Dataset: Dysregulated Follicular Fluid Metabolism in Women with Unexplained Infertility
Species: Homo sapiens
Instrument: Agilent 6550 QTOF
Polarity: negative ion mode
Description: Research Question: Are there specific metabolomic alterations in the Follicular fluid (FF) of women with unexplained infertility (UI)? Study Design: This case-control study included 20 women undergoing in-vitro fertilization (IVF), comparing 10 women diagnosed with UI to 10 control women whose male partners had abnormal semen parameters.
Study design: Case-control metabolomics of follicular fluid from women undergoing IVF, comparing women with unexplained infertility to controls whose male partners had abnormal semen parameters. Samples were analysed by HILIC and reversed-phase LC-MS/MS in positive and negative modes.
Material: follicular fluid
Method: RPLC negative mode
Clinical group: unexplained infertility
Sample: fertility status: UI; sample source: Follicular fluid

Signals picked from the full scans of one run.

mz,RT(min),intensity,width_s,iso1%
188.9968,3.97,4.2e2,8,-
176.9171,3.97,3.3e2,13,-
275.0235,3.97,3.2e2,16,-
208.9839,3.99,5.2e2,15,-
262.9945,3.99,4.5e2,12,-
379.0847,3.99,3.7e2,12,-
127.8685,3.99,3.7e2,16,-
218.8079,3.99,3.5e2,9,-
260.9899,3.99,3.5e2,11,-
207.8340,4.01,1.1e3,77,-
173.8361,4.01,7.9e2,46,-
347.0108,4.01,3.6e2,10,-
173.1159,4.01,2.9e2,14,-
203.7973,4.04,1.1e3,193,-
257.1377,4.04,9.8e2,29,-
215.1277,4.04,7.1e2,35,-
326.9895,4.04,5.4e2,35,-
308.9955,4.04,5.3e2,11,-
405.0101,4.04,5.3e2,27,-
226.9938,4.04,4.8e2,24,-
362.9980,4.04,4.1e2,6,-
330.9184,4.06,1.7e3,166,-
266.9864,4.06,7.3e2,24,-
248.9922,4.06,5.8e2,9,-
356.9945,4.06,5.6e2,10,-
278.9885,4.06,5.3e2,9,-
194.9867,4.06,4.3e2,9,-
350.9902,4.08,5.2e2,10,-
313.8778,4.09,1.1e3,65,-
258.8182,4.09,7.2e2,32,-
286.9890,4.09,5.1e2,5,-
157.9068,4.09,4.5e2,9,-
175.8333,4.09,4.5e2,14,-
236.9902,4.09,4.1e2,9,-
202.8027,4.09,3.4e2,19,-
300.9945,4.11,5.3e2,23,-
168.9912,4.11,4.8e2,7,-
374.9869,4.11,4.1e2,14,-
281.0631,4.11,3.6e2,9,-
182.9855,4.11,3.6e2,12,-
411.0032,4.11,3.6e2,14,-
132.9199,4.13,1.2e3,79,-
172.9245,4.13,1.1e3,59,-
208.9025,4.13,9.1e2,50,-
306.9985,4.13,6.0e2,12,-
244.9837,4.13,5.4e2,43,-
407.8984,4.13,3.3e2,16,-
207.0067,4.14,7.3e2,13,-
283.0022,4.14,5.5e2,9,-
171.0177,4.14,4.2e2,5,-
261.8113,4.14,3.8e2,20,-
234.9999,4.14,3.4e2,10,-
128.0347,4.14,3.4e2,13,-
331.9187,4.14,3.3e2,18,-
213.1112,4.16,3.9e2,8,-
209.0887,4.18,1.0e3,9,-
228.9889,4.18,8.2e2,30,-
354.9818,4.18,5.1e2,13,-
400.9987,4.18,4.3e2,22,-
181.8365,4.18,3.5e2,10,-
256.7678,4.21,5.6e2,17,-
332.9893,4.21,5.1e2,9,-
128.9948,4.21,4.0e2,20,-
425.0050,4.21,3.1e2,9,-
154.9590,4.26,4.8e2,15,-
112.9844,4.26,4.7e2,24,-
243.1215,4.26,4.4e2,15,-
348.8866,4.26,4.3e2,39,-
321.1437,4.26,4.2e2,10,-
533.1310,4.26,3.1e2,12,-
152.8815,4.28,8.5e2,22,-
306.9912,4.28,6.6e2,7,-
192.8885,4.28,6.1e2,17,-
322.9999,4.28,5.8e2,10,-
194.9859,4.28,4.5e2,13,-
121.0281,4.28,4.3e2,19,-
142.9925,4.28,4.3e2,13,-
197.0013,4.28,3.7e2,16,-
481.0124,4.28,2.5e2,9,-
413.1733,4.28,2.5e2,11,-
253.0745,4.29,9.8e2,22,-
261.1357,4.29,8.0e2,17,-
400.1878,4.29,6.5e2,17,-
242.0798,4.29,5.9e2,33,-
129.8896,4.29,5.0e2,9,-
328.9934,4.29,4.6e2,21,-
210.9983,4.29,3.7e2,8,-
437.0112,4.29,3.3e2,11,-
144.9448,4.29,3.2e2,14,-
209.0920,4.31,1.8e3,16,-
135.8925,4.31,7.0e2,25,-
310.0297,4.31,6.2e2,23,-
276.9907,4.31,5.8e2,22,-
327.1901,4.31,5.7e2,24,-
316.9904,4.31,4.9e2,21,-
148.8900,4.31,4.7e2,20,-
401.0040,4.31,4.2e2,13,-
211.1307,4.31,3.6e2,9,-
223.0963,4.31,3.5e2,8,-
361.1765,4.31,3.3e2,16,-
324.9900,4.33,1.0e3,18,-
296.9940,4.33,6.9e2,29,-
364.9864,4.33,6.3e2,5,-
264.7805,4.33,5.8e2,39,-
270.9832,4.33,5.7e2,15,-
252.9901,4.33,5.7e2,27,-
394.9912,4.33,5.4e2,20,-
258.9984,4.33,5.2e2,16,-
212.9959,4.33,4.2e2,12,-
453.0134,4.33,3.1e2,6,-
251.0919,4.34,6.9e2,37,-
168.9881,4.34,5.2e2,20,-
186.9973,4.34,4.9e2,43,-
152.9968,4.34,4.1e2,18,-
209.0000,4.34,3.0e2,10,-
207.8344,4.36,1.2e3,133,-
227.1264,4.36,1.1e3,41,-
264.9879,4.36,7.7e2,5,-
254.0665,4.36,7.7e2,20,-
280.9835,4.36,7.5e2,5,-
220.8494,4.38,9.0e2,10,-
390.9960,4.38,8.6e2,21,-
158.8909,4.38,7.9e2,42,-
192.8860,4.38,7.4e2,24,-
385.1682,4.38,6.9e2,15,-
306.9962,4.38,6.2e2,8,-
221.0809,4.38,5.4e2,14,-
320.9860,4.38,5.3e2,13,-
198.9997,4.38,5.2e2,28,-
465.0129,4.38,3.9e2,15,-
308.9962,4.39,7.8e2,9,-
405.1649,4.39,7.5e2,34,-
376.9832,4.39,6.9e2,6,-
159.8575,4.39,6.8e2,9,-
318.9886,4.39,6.8e2,14,-
286.9902,4.39,5.9e2,11,-
146.9861,4.39,5.7e2,54,-
417.0015,4.39,5.5e2,21,-
218.9299,4.39,4.1e2,21,-
212.8931,4.39,3.4e2,7,-
485.0073,4.39,3.1e2,10,-
132.8671,4.43,1.5e3,17,-
170.9873,4.43,7.4e2,41,-
340.9976,4.43,7.2e2,25,-
254.0704,4.43,7.0e2,20,-
217.8485,4.43,6.9e2,198,-
346.9964,4.43,6.8e2,11,-
248.9884,4.43,6.3e2,10,-
404.1686,4.43,6.1e2,13,-
533.1261,4.43,5.6e2,44,-
270.9086,4.43,5.6e2,37,-
164.9260,4.43,5.0e2,24,-
222.9813,4.43,3.0e2,10,-
282.9852,4.45,7.0e2,8,-
194.0814,4.45,6.4e2,21,-
127.8692,4.45,4.8e2,6,-
143.8670,4.45,4.4e2,19,-
445.0015,4.45,3.6e2,12,-
302.9853,4.46,6.4e2,20,-
342.9914,4.46,5.4e2,6,-
433.0063,4.46,5.1e2,7,-
240.9868,4.46,4.9e2,21,-
178.8340,4.46,4.7e2,6,-
430.9943,4.46,4.4e2,8,-
233.0034,4.46,3.7e2,10,-
112.9215,4.46,3.0e2,7,-
274.9925,4.48,7.5e2,30,-
312.9969,4.48,5.9e2,21,-
382.9963,4.48,5.7e2,36,-
126.9035,4.48,5.3e2,19,-
151.8742,4.48,4.4e2,11,-
198.9965,4.48,4.4e2,7,-
290.9988,4.48,4.2e2,15,-
281.0587,4.48,3.6e2,15,-
152.8811,4.50,1.2e3,17,-
187.1324,4.50,1.0e3,29,-
258.9201,4.50,8.0e2,51,-
248.9949,4.50,7.3e2,33,-
419.0288,4.50,6.1e2,6,-
317.0035,4.50,5.7e2,10,-
208.9841,4.50,5.3e2,17,-
420.9927,4.50,4.7e2,15,-
174.9983,4.50,3.4e2,5,-
220.9256,4.50,3.3e2,6,-
225.8430,4.51,5.9e2,21,-
173.8368,4.53,7.9e2,23,-
267.1240,4.53,5.3e2,6,-
296.9873,4.53,4.9e2,8,-
315.8753,4.53,4.6e2,52,-
222.8441,4.55,8.4e2,36,-
304.9814,4.55,7.9e2,8,-
391.0009,4.55,7.6e2,11,-
207.1022,4.55,6.9e2,30,-
262.7804,4.55,6.4e2,30,-
397.0062,4.55,6.0e2,5,-
224.9945,4.55,5.9e2,32,-
190.9918,4.55,5.8e2,18,-
258.8184,4.55,5.3e2,17,-
236.0997,4.55,4.7e2,13,-
325.1604,4.55,4.6e2,12,-
